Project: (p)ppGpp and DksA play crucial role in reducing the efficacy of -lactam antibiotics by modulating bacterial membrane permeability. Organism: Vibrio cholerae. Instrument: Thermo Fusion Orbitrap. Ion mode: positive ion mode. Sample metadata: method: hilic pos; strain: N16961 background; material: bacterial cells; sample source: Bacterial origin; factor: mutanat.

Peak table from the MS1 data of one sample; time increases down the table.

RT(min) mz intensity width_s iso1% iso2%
3.66 202.1484 2.1e4 12 - -
3.66 202.2131 1.9e4 24 - -
3.66 296.2099 1.7e4 26 - -
3.66 203.0810 1.6e4 26 - -
3.66 784.1319 1.3e4 12 - -
3.66 381.9798 1.3e4 39 - -
3.66 110.0350 1.2e4 33 - -
3.66 202.3506 1.2e4 10 - -
3.66 283.0673 1.1e4 30 - -
3.66 265.1911 1.1e4 7 - -
3.66 534.2910 1.1e4 79 - -
3.66 652.0578 1.1e4 32 - -
3.66 708.0189 9.5e3 33 - -
3.66 231.1702 8.4e3 14 - -
3.66 992.0730 8.0e3 30 - -
3.66 358.1852 8.0e3 30 - -
3.66 116.0707 6.6e3 25 - -
3.66 874.0388 5.7e3 9 - -
3.66 134.0635 5.0e3 34 - -
3.69 276.1077 6.9e4 7 - -
3.69 415.2115 5.7e4 7 33 -
3.69 473.2645 5.6e4 10 - -
3.69 376.2594 5.2e4 7 30 -
3.69 434.3125 3.9e4 7 - -
3.69 453.1673 3.7e4 7 - -
3.69 414.2152 3.4e4 7 - -
3.69 598.4174 3.4e4 16 38 -
3.69 442.1192 3.3e4 14 17 -
3.69 314.0635 3.2e4 7 - -
3.69 380.1313 2.5e4 12 - -
3.69 536.1848 1.9e4 14 - -
3.69 509.8855 1.9e4 19 62 -
3.69 328.1381 1.5e4 33 - -
3.69 404.1426 1.4e4 33 - -
3.69 440.9322 1.2e4 11 - -
3.69 315.1491 1.2e4 33 - -
3.69 292.0672 1.1e4 24 - -
3.69 314.0916 1.0e4 33 - -
3.69 423.1483 9.9e3 16 - -
3.69 349.0286 8.6e3 35 - -
3.69 498.8910 8.4e3 9 - -
3.69 159.0277 7.4e3 32 - -
3.69 693.0390 6.7e3 28 - -
3.69 252.1806 6.7e3 85 - -
3.69 759.2223 6.7e3 86 - -
3.72 233.1495 4.6e4 12 - -
3.72 418.9324 3.4e4 44 - -
3.72 636.3730 1.6e4 18 - -
3.72 454.9090 1.3e4 12 - -
3.72 605.9584 9.1e3 18 - -
3.72 438.9351 8.2e3 9 - -
3.72 480.0751 7.0e3 10 - -
3.72 534.0231 6.0e3 11 - -
3.75 530.8388 2.2e4 12 - -
3.75 187.1441 2.2e4 14 - -
3.75 514.8648 1.9e4 12 - -
3.75 532.0259 1.1e4 14 - -
3.75 589.9843 1.0e4 16 - -
3.75 607.9529 1.0e4 30 - -
3.75 492.8649 7.9e3 31 - -
3.75 588.7975 7.2e3 9 - -
3.75 496.0491 6.8e3 14 - -
3.75 304.1867 6.6e3 23 - -
3.75 494.8623 5.9e3 39 - -
3.75 429.9773 5.2e3 7 - -
3.78 298.1146 2.6e4 35 - -
3.78 591.9816 7.7e3 11 - -
3.78 662.7299 7.6e3 7 - -
3.78 586.8002 6.8e3 11 - -
3.78 678.7039 6.3e3 7 - -
3.78 606.7687 5.9e3 7 - -
3.78 276.2533 5.6e3 7 - -
3.78 216.1594 5.5e3 14 - -
3.78 447.2419 4.9e3 14 - -
3.81 336.0706 1.1e4 12 - -
3.81 181.0468 5.9e3 21 - -
3.84 153.0538 2.3e4 21 - -
3.84 168.0516 2.0e4 23 - -
3.84 413.8076 1.6e4 16 - -
3.84 211.9945 1.6e4 16 - -
3.84 397.8337 1.3e4 16 - -
3.84 184.0465 8.9e3 25 - -
3.84 337.8777 7.5e3 12 - -
3.84 415.8051 7.3e3 14 - -
3.84 239.1060 7.1e3 28 - -
3.84 547.6962 7.0e3 12 - -
3.84 229.9666 6.8e3 18 - -
3.84 399.8310 6.5e3 11 - -
3.84 166.0723 6.4e3 25 - -
3.84 219.0028 6.1e3 12 - -
3.84 197.1146 5.8e3 18 - -
3.84 227.1754 5.2e3 12 - -
3.87 258.1700 6.0e4 12 15 -
3.87 227.9684 3.5e4 18 - -
3.87 303.1061 2.4e4 12 - -
3.87 411.8104 1.2e4 16 - -
3.87 248.0181 1.1e4 14 - -
3.87 325.0882 1.1e4 12 - -
3.87 238.1914 9.4e3 11 - -
3.87 153.0408 7.4e3 18 - -
3.87 290.1711 7.0e3 16 - -
3.87 545.6989 6.0e3 12 - -
3.87 339.8752 5.4e3 9 - -
3.87 282.2793 4.9e3 25 - -
3.90 174.0386 7.4e4 18 8 -
3.90 341.0621 3.0e4 16 - -
3.90 183.0625 2.6e4 28 - -
3.90 191.0096 1.5e4 18 - -
3.90 304.2482 1.2e4 56 - -
3.90 193.1749 1.0e4 11 - -
3.90 154.0836 9.5e3 25 - -
3.90 337.3142 7.7e3 200 - -
3.90 269.0995 7.7e3 71 - -
3.90 182.0785 7.0e3 19 - -
3.90 137.1325 6.3e3 138 - -
3.90 156.0516 5.7e3 14 - -
3.90 333.1768 5.5e3 19 - -
3.90 450.6108 5.2e3 12 - -
3.90 819.3629 5.0e3 37 - -
3.93 240.1567 3.7e4 19 - -
3.93 210.1098 2.3e4 21 - -
3.93 300.1919 1.4e4 51 - -
3.93 155.0676 1.3e4 19 - -
3.93 446.2611 1.1e4 11 - -
3.93 289.1412 1.1e4 182 - -
3.93 684.2030 9.9e3 99 - -
3.93 395.8365 9.8e3 14 - -
3.93 657.3932 9.8e3 11 - -
3.93 433.0984 6.3e3 11 - -
3.93 412.8064 5.3e3 9 - -
3.93 522.5975 5.1e3 30 - -
3.93 764.3488 4.8e3 57 - -
3.93 205.0859 4.8e3 37 - -
3.96 100.1122 6.9e3 46 - -
3.96 345.7385 6.7e3 46 - -
3.96 245.1497 5.9e3 23 - -
3.96 427.3783 5.6e3 83 - -
3.99 306.0599 5.8e4 19 - -
3.99 674.3719 1.1e4 27 - -
3.99 564.3381 7.7e3 89 - -
3.99 532.4397 5.2e3 14 - -
3.99 251.2046 5.2e3 65 - -
3.99 158.0964 5.2e3 69 - -
4.02 293.1530 3.6e4 14 - -
4.02 429.3689 1.1e4 12 - -
4.02 584.4019 1.1e4 21 - -
4.02 178.9717 1.0e4 14 - -
4.02 363.7097 9.2e3 44 - -
4.02 189.1234 8.7e3 41 - -
4.02 252.9043 8.3e3 18 - -
4.02 380.7668 7.5e3 16 - -
4.02 270.8757 7.1e3 11 - -
4.02 359.9835 6.5e3 71 - -
4.02 469.3385 5.8e3 9 - -
4.02 578.3173 5.6e3 28 - -
4.02 274.8863 5.2e3 11 - -
4.02 859.5730 5.1e3 30 - -
4.02 236.1572 5.0e3 21 - -
4.02 862.5309 4.9e3 11 - -
4.02 510.3276 4.8e3 18 - -
4.05 194.9457 3.0e4 16 - -
4.05 260.7609 2.6e4 51 - -
4.05 232.9016 1.8e4 14 - -
4.05 306.8341 1.8e4 16 - -
4.05 268.8783 1.6e4 12 - -
4.05 139.9148 1.6e4 51 - -
4.05 216.9276 1.6e4 16 - -
4.05 290.8602 1.1e4 18 - -
4.05 366.7901 9.8e3 14 - -
4.05 292.8576 9.3e3 14 - -
4.05 412.3046 8.1e3 19 - -
4.05 502.2437 7.9e3 71 - -
4.05 254.9668 6.3e3 34 - -
4.05 188.1281 6.1e3 39 - -
4.05 348.8189 5.5e3 11 - -
4.05 308.8316 5.5e3 18 - -
4.05 511.1939 4.8e3 41 - -
4.08 484.2542 4.4e4 163 - -
4.08 297.1212 4.3e4 12 - -
4.08 317.2184 3.4e4 11 - -
4.08 121.0397 1.9e4 11 - -
4.08 536.1655 1.5e4 76 - -
4.08 281.1472 1.3e4 9 - -
4.08 364.7929 9.7e3 14 - -
4.08 140.0473 9.0e3 7 - -
4.08 306.2639 8.2e3 51 - -
4.08 298.0969 7.7e3 90 - -
4.08 382.7644 7.1e3 16 - -
4.08 452.3219 6.5e3 85 - -
4.08 864.5285 6.1e3 25 - -
4.08 302.7456 5.8e3 41 - -
4.08 245.0899 5.5e3 23 - -
4.10 512.1738 7.6e4 7 - -
4.10 259.1653 6.5e4 14 13 -
4.10 242.0772 5.5e4 30 11 -
4.10 314.0637 5.3e4 11 - -
4.10 473.2648 4.3e4 7 - -
4.10 775.8554 4.1e4 9 - -
4.10 267.0725 3.4e4 7 - -
4.10 773.8580 3.3e4 11 - -
4.10 796.7848 2.6e4 9 - -
4.10 353.2224 2.3e4 171 - -
4.10 798.7818 2.3e4 7 - -
4.10 355.1362 2.2e4 21 - -
4.10 537.1679 2.2e4 7 - -
4.10 175.0017 2.2e4 7 - -
4.10 434.3127 2.1e4 11 - -
4.10 801.7398 1.5e4 7 - -
4.10 260.0878 1.5e4 30 - -
4.10 794.7878 1.5e4 7 - -
4.10 817.7140 1.5e4 9 - -
4.10 800.7789 1.3e4 12 - -
4.10 838.6435 1.3e4 21 - -
4.10 819.7112 1.2e4 21 - -
4.10 184.1696 1.2e4 14 - -
4.10 815.7172 1.2e4 11 - -
4.10 840.6407 1.0e4 21 - -
4.10 359.1562 9.9e3 35 - -
4.10 778.8137 9.1e3 7 - -
4.10 290.2690 8.3e3 108 - -
4.10 820.6721 8.2e3 28 - -
4.10 845.5957 7.7e3 25 - -
4.10 843.5986 7.4e3 27 - -
4.10 241.0931 7.3e3 9 - -
4.10 95.0241 6.9e3 62 - -
4.10 822.6694 6.5e3 27 - -
4.10 836.6464 6.4e3 27 - -
4.10 887.4551 6.2e3 11 - -
4.10 841.6018 5.6e3 19 - -
4.10 156.9840 5.1e3 44 - -
4.13 300.1376 2.5e4 48 16 -
4.13 180.1495 1.4e4 11 - -
4.13 174.1277 8.6e3 162 - -
4.13 361.7124 8.6e3 46 - -
4.13 304.7428 8.2e3 44 - -
4.13 448.2543 6.6e3 90 - -
4.13 139.1482 5.3e3 34 - -
4.13 479.6271 5.1e3 43 - -
4.16 123.0792 2.8e4 235 - -
4.16 367.2381 2.4e4 168 30 -
4.16 355.9813 2.2e4 30 - -
4.16 246.7840 1.7e4 50 - -
4.16 454.6052 1.2e4 37 - -
4.16 116.8910 1.1e4 51 - -
4.16 188.8253 1.1e4 51 - -
4.16 262.9485 1.0e4 7 - -
4.16 213.8472 9.6e3 50 - -
4.16 758.2218 9.5e3 76 - -
4.16 289.7772 9.1e3 46 - -
4.16 437.6425 6.3e3 39 - -
4.16 99.0805 4.8e3 51 - -
4.19 262.7580 2.9e4 51 - -
4.19 234.1781 2.6e4 353 - -
4.19 338.6881 1.9e4 50 - -
4.19 429.9140 1.7e4 30 57 -
4.19 472.5765 1.2e4 50 - -
4.19 489.8700 1.0e4 27 - -
4.19 392.6521 9.9e3 50 - -
4.19 248.7815 8.4e3 50 - -
4.19 354.2258 7.4e3 87 - -
4.19 380.6726 7.4e3 46 - -
4.19 374.2287 7.3e3 32 - -
4.19 347.7358 7.3e3 50 - -
4.19 664.4573 7.0e3 111 - -
4.19 246.0970 6.7e3 21 - -
4.19 383.0003 6.6e3 27 - -
4.19 488.5506 6.6e3 43 - -
4.19 414.6180 6.4e3 39 - -
4.19 433.9086 5.9e3 21 - -
4.19 686.2013 4.9e3 30 - -
4.19 322.1803 4.9e3 16 - -
4.19 394.3468 4.6e3 21 - -
4.22 485.3587 3.9e4 12 34 -
4.22 334.6934 2.0e4 51 - -
4.22 136.0216 1.2e4 188 - -
4.22 382.1740 9.5e3 12 - -
4.22 521.3354 9.4e3 11 - -
4.22 359.2290 9.3e3 16 - -
4.22 487.8727 8.6e3 25 - -
4.22 408.6261 8.2e3 48 - -
4.22 402.2712 7.5e3 9 - -
4.22 98.9189 6.2e3 55 - -
4.22 198.1852 6.0e3 23 - -
4.22 172.8514 5.4e3 46 - -
4.25 340.0074 1.5e4 34 - -
4.25 610.1845 1.3e4 96 41 -
4.25 287.7799 1.2e4 50 - -
4.25 431.9113 1.2e4 30 - -
4.25 344.2181 1.2e4 12 - -
4.25 357.9787 1.2e4 30 - -
4.25 413.9400 1.0e4 30 - -
4.25 271.8059 7.7e3 39 - -
4.25 503.8465 7.6e3 32 - -
4.25 525.1343 7.6e3 27 - -
4.25 342.0046 7.0e3 25 - -
4.25 334.1972 6.5e3 11 - -
4.25 273.8032 6.2e3 35 - -
4.25 317.9281 4.7e3 19 - -
4.28 332.1929 2.7e4 14 - -
4.28 487.2876 2.1e4 12 - -
4.28 297.0582 1.9e4 115 - -
4.28 394.6493 1.8e4 48 - -
4.28 264.7555 1.2e4 50 - -
4.28 485.1628 1.2e4 25 - -
4.28 505.8438 9.5e3 16 - -
4.28 415.9372 7.8e3 30 - -
4.28 620.4416 7.3e3 34 - -
4.28 497.5983 7.2e3 46 - -
4.28 445.1202 6.7e3 46 - -
4.28 561.8051 5.8e3 23 - -
4.28 616.4474 5.5e3 28 - -
4.28 187.1263 5.3e3 74 - -
4.28 108.0557 5.3e3 66 - -
4.28 604.4680 5.0e3 27 - -
4.31 266.0748 4.3e4 32 9 -
4.31 188.0705 3.3e4 7 - -
4.31 114.8939 2.9e4 51 - -
4.31 280.0331 1.9e4 27 - -
4.31 396.6466 1.3e4 50 - -
4.31 486.5532 1.3e4 46 - -
4.31 260.1427 9.7e3 12 - -
4.31 345.2134 8.7e3 16 - -
4.31 563.8024 8.0e3 28 - -
4.31 495.6009 7.5e3 44 - -
4.31 256.2635 5.8e3 106 - -
4.31 107.0703 4.9e3 14 - -
4.31 220.9016 4.9e3 39 - -
4.31 419.6712 4.6e3 16 - -
4.34 302.1459 3.8e4 19 - -
4.34 711.5017 1.6e4 19 37 -
4.34 410.6233 1.4e4 48 - -
4.34 378.6754 1.0e4 46 - -
4.34 421.6684 7.2e3 34 - -
4.34 701.4096 6.6e3 71 - -
4.34 365.7072 6.0e3 46 - -
4.34 733.4839 5.6e3 12 - -
4.34 300.2017 5.6e3 44 - -
4.34 749.4575 5.3e3 11 - -
4.34 276.2534 5.2e3 28 - -
4.37 372.2494 6.0e4 12 20 -
4.37 430.3025 3.8e4 9 22 -
4.37 410.2053 3.6e4 11 - -
4.37 241.9980 2.3e4 37 - -
4.37 394.2314 1.6e4 7 - -
4.37 398.6441 8.6e3 44 - -
4.37 525.2809 8.0e3 43 - -
4.37 170.8544 7.5e3 51 - -
4.37 409.2716 6.6e3 80 - -
4.37 167.0832 6.5e3 23 - -
4.37 541.8069 6.3e3 19 - -
4.37 417.2345 6.2e3 44 - -
4.37 417.3073 5.8e3 9 - -
4.37 118.1227 4.6e3 30 - -
4.40 402.2124 3.6e4 12 20 -
4.40 336.6907 3.0e4 50 - -
4.40 320.7167 2.5e4 50 - -
4.40 470.5792 2.2e4 46 - -
4.40 468.5820 2.1e4 48 - -
4.40 318.7195 1.6e4 50 - -
4.40 186.8283 1.6e4 51 - -
4.40 322.7140 1.4e4 48 - -
4.40 721.5068 1.3e4 51 55 -
4.40 395.0795 1.3e4 25 - -
4.40 252.1887 1.0e4 200 - -
4.40 436.1248 9.6e3 19 - -
4.40 315.9307 9.3e3 30 - -
4.40 618.4444 8.2e3 27 - -
4.40 297.2173 7.5e3 114 - -
4.40 634.4182 7.0e3 23 - -
4.40 258.1700 6.5e3 14 - -
4.40 375.8867 5.7e3 30 - -
4.40 562.4832 5.3e3 23 - -
4.40 530.5352 5.1e3 32 - -
4.43 312.7510 2.3e4 12 45 -
4.43 94.0653 1.8e4 292 - -
4.43 83.0605 1.3e4 232 - -
4.43 452.6079 1.2e4 48 - -
4.43 412.6207 1.1e4 48 - -
4.43 467.8743 1.0e4 18 - -
4.43 483.8482 1.0e4 25 - -
4.43 263.1390 9.9e3 12 - -
4.43 505.1836 9.0e3 74 - -
4.43 546.5091 8.5e3 30 - -
4.43 560.4859 8.2e3 34 - -
4.43 340.6855 7.8e3 50 - -
4.43 456.6026 6.9e3 44 - -
4.43 692.3772 6.4e3 25 - -
4.43 602.4706 6.1e3 23 - -
4.43 192.1747 5.9e3 21 - -
4.43 116.0165 5.5e3 11 - -
4.43 376.6782 5.3e3 34 - -
4.43 525.8809 4.9e3 16 - -
4.43 548.5068 4.7e3 21 - -
4.46 114.8928 6.0e4 55 - -
4.46 473.2647 4.7e4 9 37 -
4.46 376.2595 4.4e4 7 - -
4.46 453.1674 4.1e4 7 25 -
4.46 398.1689 2.6e4 19 26 -
4.46 244.0792 2.5e4 28 - -
4.46 434.3126 2.1e4 9 - -
